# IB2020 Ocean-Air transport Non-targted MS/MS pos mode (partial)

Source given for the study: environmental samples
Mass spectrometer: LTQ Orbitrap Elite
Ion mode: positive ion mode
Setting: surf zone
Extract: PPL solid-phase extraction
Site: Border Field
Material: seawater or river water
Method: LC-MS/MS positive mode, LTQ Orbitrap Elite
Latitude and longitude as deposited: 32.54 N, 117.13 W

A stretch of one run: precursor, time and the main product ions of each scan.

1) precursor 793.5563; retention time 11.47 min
large, 33-100% | 279.0595,323.0856,367.1117,399.3069,443.3330,487.3590,793.5543
medium, 8-33% | 337.2699,355.2799,381.2961,400.3104,435.2465,444.3357,479.2742,523.2983
small, 0-8% | 146.9807,227.1990,235.0327,324.0895,368.1155,411.1370,425.3208,461.2616,488.3636,505.2899,517.3712,545.3981,549.3122

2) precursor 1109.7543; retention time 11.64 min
large, 33-100% | 385.1764,1109.7450
small, 0-8% | 63.9810,77.9446,79.0979,81.1169,89.0694,100.0274,118.1110,127.1224,230.7450,328.2555,442.5193,539.3592,571.8813,598.8333,614.2645,719.6493,779.9985,941.0430,1015.2205

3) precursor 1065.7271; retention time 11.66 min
large, 33-100% | 1065.7212
small, 0-8% | 186.1357,707.4460,993.1546

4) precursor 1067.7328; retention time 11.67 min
large, 33-100% | 1067.7273
medium, 8-33% | 227.1991,603.2899
small, 0-8% | 64.0593,75.0635,76.9632,88.9280,114.8676,134.9855,149.9698,298.2843,307.9905,317.8537,353.4372,463.0700,583.5044,598.9670,826.9175,968.2822

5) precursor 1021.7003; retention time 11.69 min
large, 33-100% | 1021.6959
small, 0-8% | 1021.8781,1021.9618

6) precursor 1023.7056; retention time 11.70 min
large, 33-100% | 1021.6954,1023.7007
small, 0-8% | 691.4738

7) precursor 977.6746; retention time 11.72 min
large, 33-100% | 977.6702
small, 0-8% | 977.8401,977.9202

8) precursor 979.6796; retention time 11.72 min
large, 33-100% | 977.6696,979.6755
small, 0-8% | 977.8433

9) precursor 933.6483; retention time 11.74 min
large, 33-100% | 933.6447
small, 0-8% | 933.8043,933.8780

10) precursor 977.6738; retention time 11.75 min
large, 33-100% | 977.6686
small, 0-8% | 61.9299,90.0107,105.0442,185.0242,328.1146,399.0745,452.3279,725.8556,839.2053,845.0579,927.0601

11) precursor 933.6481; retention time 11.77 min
large, 33-100% | 933.6436
small, 0-8% | 659.3469

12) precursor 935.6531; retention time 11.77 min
large, 33-100% | 935.6491
small, 0-8% | 347.0914,659.3578,681.3389,775.5115,933.6420

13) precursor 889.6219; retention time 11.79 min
large, 33-100% | 889.6187
small, 0-8% | 889.7690,889.8351

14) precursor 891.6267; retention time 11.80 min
large, 33-100% | 889.6182,891.6238

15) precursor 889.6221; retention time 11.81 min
large, 33-100% | 889.6188
small, 0-8% | 889.7678,889.8364

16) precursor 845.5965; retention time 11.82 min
large, 33-100% | 845.5920

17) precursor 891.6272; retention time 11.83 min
large, 33-100% | 891.6242
medium, 8-33% | 69.0443,227.1992,529.2747
small, 0-8% | 52.9394,53.0369,81.0107,145.8859,165.8180,212.9437,219.8129,227.8475,270.9738,310.2027,357.1232,414.9111,483.7473,569.9706,661.9161,721.8863

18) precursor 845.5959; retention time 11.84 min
large, 33-100% | 845.5920
small, 0-8% | 845.7291,845.7929

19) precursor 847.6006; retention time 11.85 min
large, 33-100% | 845.5927,847.5986

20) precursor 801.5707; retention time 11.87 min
large, 33-100% | 801.5671
small, 0-8% | 801.6940,801.7529

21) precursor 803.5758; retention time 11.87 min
large, 33-100% | 801.5662,803.5720

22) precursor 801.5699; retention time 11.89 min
large, 33-100% | 801.5669
small, 0-8% | 601.3882

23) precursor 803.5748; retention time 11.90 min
large, 33-100% | 801.5662,803.5720

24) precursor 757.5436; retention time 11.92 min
large, 33-100% | 757.5406

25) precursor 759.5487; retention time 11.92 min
large, 33-100% | 757.5401,759.5461

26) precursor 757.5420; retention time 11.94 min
large, 33-100% | 757.5402

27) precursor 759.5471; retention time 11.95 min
large, 33-100% | 757.5388,759.5450

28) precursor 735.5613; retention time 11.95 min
large, 33-100% | 279.0602,323.0872,371.1617,385.2906,399.3070,443.3313
medium, 8-33% | 62.8887,80.9479,141.8527,154.1249,170.9183,175.9027,182.8398,228.2072,233.9559,309.8014,320.2267,331.2234,348.8748,367.3554,385.1775,429.3119,533.3790,557.9541,568.1443,645.1172,657.7109,668.6051

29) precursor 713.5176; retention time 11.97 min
large, 33-100% | 713.5151
small, 0-8% | 713.6221,713.6713

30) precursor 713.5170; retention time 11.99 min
large, 33-100% | 713.5144

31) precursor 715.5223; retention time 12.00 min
large, 33-100% | 714.5176,715.5205
small, 0-8% | 714.6262,714.6725,715.6273,715.6772

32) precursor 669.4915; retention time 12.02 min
large, 33-100% | 669.4890

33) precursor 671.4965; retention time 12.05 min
large, 33-100% | 670.4923,671.4952
small, 0-8% | 670.6343

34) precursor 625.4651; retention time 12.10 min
large, 33-100% | 625.4629

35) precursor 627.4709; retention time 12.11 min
large, 33-100% | 626.4658,627.4685
small, 0-8% | 626.5941,627.5559,627.5968

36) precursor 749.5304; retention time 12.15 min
large, 33-100% | 279.0597,323.0856,399.3068,443.3331,749.5265
medium, 8-33% | 235.0334,337.2696,355.2808,367.1113,435.2475,479.2735
small, 0-8% | 146.9800,324.0887,356.2853,381.2953,385.1788,386.1809,387.1773,400.3087,417.2363,444.3354,461.2652,473.3405,487.3637,501.3750,505.2831,523.3000,567.3256

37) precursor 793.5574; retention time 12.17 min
large, 33-100% | 279.0595,323.0857,367.1112,399.3068,443.3329,487.3589,793.5547
medium, 8-33% | 337.2709,355.2799,381.2971,435.2456,479.2734,523.3004
small, 0-8% | 146.9817,198.9740,235.0323,324.0880,400.3098,411.1363,425.3223,444.3377,461.2603,488.3607,505.2852,517.3660,545.3986,549.3126,611.3459

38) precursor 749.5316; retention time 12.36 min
large, 33-100% | 323.0855,399.3068,443.3329,749.5259
medium, 8-33% | 235.0334,279.0595,337.2701,355.2809,367.1112,469.2751,479.2714
small, 0-8% | 146.9817,381.2984,385.1742,400.3070,417.2325,435.2475,444.3313,461.2595,473.3445,487.3531,493.2762,497.3096,501.3735,505.2849,521.3035,523.2894,567.3201

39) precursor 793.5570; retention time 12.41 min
large, 33-100% | 279.0597,323.0854,367.1113,399.3065,443.3328,487.3588,793.5542
medium, 8-33% | 337.2711,355.2805,381.2968,479.2735
small, 0-8% | 146.9816,198.9750,235.0354,411.1400,417.2394,425.3206,435.2466,436.3300,444.3383,461.2605,505.2885,517.3722,523.2985,545.3996,549.3109,567.3245,687.2538

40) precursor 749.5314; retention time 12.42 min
large, 33-100% | 279.0596,323.0857,355.2804,399.3069,443.3330,749.5275
medium, 8-33% | 235.0336,337.2699,367.1114,435.2466,473.3429,479.2737,501.3727
small, 0-8% | 146.9812,279.0310,295.9398,355.2406,381.2955,417.2341,425.3210,439.3413,461.2602,469.2736,487.3547,497.3001,505.2824,523.2943,523.3568

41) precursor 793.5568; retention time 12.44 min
large, 33-100% | 279.0593,323.0855,367.1116,399.3062,443.3330,487.3593,793.5541
medium, 8-33% | 337.2697,355.2800,479.2724,523.2997
small, 0-8% | 65.9319,146.9812,198.9748,235.0337,381.2937,400.3127,411.1352,425.3236,435.2472,444.3304,461.2603,483.3668,505.2818,517.3688,545.3986,549.3125,777.2858

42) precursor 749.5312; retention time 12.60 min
large, 33-100% | 279.0594,323.0854,355.2803,399.3066,443.3325,749.5269
medium, 8-33% | 235.0330,337.2709,367.1116,435.2467,473.3434,479.2722,501.3740
small, 0-8% | 146.9802,225.2229,311.2528,381.2979,391.2209,417.2327,432.3177,461.2587,471.3228,487.3533,505.2840,523.2919,567.3210,654.9444,661.4641

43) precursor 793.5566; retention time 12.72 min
large, 33-100% | 279.0592,323.0857,367.1115,399.3064,443.3324,487.3583,793.5529
medium, 8-33% | 198.9734,235.0334,337.2691,355.2806,381.2953,479.2733,523.2933
small, 0-8% | 146.9812,181.0133,225.0586,309.1818,411.1357,420.1223,425.3206,435.2439,461.2602,505.2830,517.3646,545.3996,549.3113,674.5895

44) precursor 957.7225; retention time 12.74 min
large, 33-100% | 957.7184
medium, 8-33% | 657.4540
small, 0-8% | 56.9089,72.0789,95.9860,126.9908,138.9722,202.1692,218.0207,362.7611,409.8416,609.3823,636.0479,685.8478,725.4340,799.2024

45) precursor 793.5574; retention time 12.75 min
large, 33-100% | 279.0593,323.0853,367.1111,399.3070,443.3324,487.3586,793.5541
medium, 8-33% | 198.9742,337.2673,355.2812,479.2733,523.2939
small, 0-8% | 146.9815,185.0235,235.0329,381.2947,411.1369,425.3221,435.2443,461.2579,469.4968,505.2870,517.3649,545.3928,549.3112,567.3165,696.2053,776.5135

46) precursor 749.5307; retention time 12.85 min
large, 33-100% | 279.0594,323.0855,399.3067,443.3325,749.5271
medium, 8-33% | 235.0337,355.2795,367.1129,435.2488,473.3424,479.2728
small, 0-8% | 78.8776,79.9025,109.0632,146.9811,155.8299,162.8851,227.1989,327.1151,337.2680,381.2938,417.2344,461.2592,475.3355,487.3551,501.3697,505.2843,685.9725

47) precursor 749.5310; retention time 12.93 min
large, 33-100% | 279.0594,323.0856,399.3065,443.3326,749.5276
medium, 8-33% | 235.0338,337.2703,355.2806,367.1111,435.2477,473.3416,479.2718
small, 0-8% | 71.0854,146.9813,166.8773,227.1987,263.7836,331.7680,381.2954,417.2347,461.2603,472.3468,501.3766,505.2853,523.2946,567.3223,609.8721,661.4743

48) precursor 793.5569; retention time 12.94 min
large, 33-100% | 279.0594,323.0856,367.1108,399.3061,443.3325,487.3578,793.5565
medium, 8-33% | 198.9735,337.2681,355.2794,381.2949,435.2458,479.2726,523.3033
small, 0-8% | 146.9811,151.9265,153.9151,235.0334,278.1968,306.0015,370.7419,425.3231,461.2605,517.3658,545.3976,549.3115,557.0095,705.4925

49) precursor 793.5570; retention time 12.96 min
large, 33-100% | 279.0592,323.0855,367.1114,399.3066,443.3327,487.3581,793.5540
medium, 8-33% | 198.9751,235.0345,337.2704,355.2793,479.2708,523.3026
small, 0-8% | 84.0176,182.8433,201.8104,381.2976,425.3218,435.2475,457.3441,461.2600,503.8845,505.2851,517.3696,545.3976,549.3104,655.8723,664.1218

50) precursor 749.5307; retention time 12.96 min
large, 33-100% | 279.0592,323.0851,355.2803,399.3063,443.3323,749.5275
medium, 8-33% | 146.9815,235.0333,337.2689,367.1102,435.2445,473.3429,479.2721,501.3741,523.2967
small, 0-8% | 99.0709,255.8936,271.3047,381.2985,417.2348,442.3067,461.2593,487.3618,505.2860,523.3624,553.5701,567.3282,644.9788

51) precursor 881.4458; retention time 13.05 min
large, 33-100% | 270.9850,603.2183,605.2339,881.4445
medium, 8-33% | 321.1788,323.0849,323.1947,329.0264,367.1116,443.3330,487.3592,604.2213,606.2369
small, 0-8% | 271.9890,279.0596,288.9966,322.1815,324.1977,330.0284,357.2357,381.2982,399.3062,411.1375,455.1607,488.3603,501.2789,531.3824,575.4032
